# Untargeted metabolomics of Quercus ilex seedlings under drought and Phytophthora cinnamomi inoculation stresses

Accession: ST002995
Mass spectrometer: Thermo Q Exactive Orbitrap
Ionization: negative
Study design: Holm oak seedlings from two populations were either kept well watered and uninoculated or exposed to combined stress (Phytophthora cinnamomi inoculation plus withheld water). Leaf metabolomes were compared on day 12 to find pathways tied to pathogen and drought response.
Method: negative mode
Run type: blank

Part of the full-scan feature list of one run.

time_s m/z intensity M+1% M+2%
609 113.1535 1.6e5 - -
609 199.9315 1.6e5 - -
610 99.9257 1.0e6 - -
610 323.1683 5.8e5 - -
610 323.9171 1.6e5 - -
610 113.5560 1.3e6 - -
610 297.2432 6.2e5 25 -
610 271.2278 2.1e5 - -
610 314.1676 1.7e5 - -
610 112.4188 1.3e6 - -
610 248.9729 3.0e5 - -
610 343.0819 2.1e5 - -
610 265.9504 1.7e5 - -
610 248.9734 2.5e5 - -
610 113.5529 1.9e5 - -
611 306.9188 8.0e5 - -
611 328.8892 2.0e5 - -
611 353.2149 2.0e5 - -
611 470.8817 1.6e5 - -
611 598.8534 1.6e5 - -
611 112.4196 7.8e5 - -
611 416.3380 2.1e5 - -
612 515.1303 3.5e5 - -
612 307.1581 1.7e5 - -
612 458.8621 1.6e5 - -
612 333.1351 2.8e6 15 4
612 131.9442 1.9e6 - -
612 401.1224 9.5e5 17 -
612 113.5565 9.1e5 - -
612 469.1098 6.2e5 18 -
612 267.9189 3.3e5 - -
612 537.0971 2.9e5 - -
612 132.9233 6.9e5 - -
612 520.3846 4.3e5 - -
612 152.9781 3.9e5 - -
612 478.8475 2.0e5 - -
613 166.9936 2.2e6 - -
613 478.3901 1.7e6 35 8
613 154.9735 1.4e6 - -
613 113.5579 7.8e5 - -
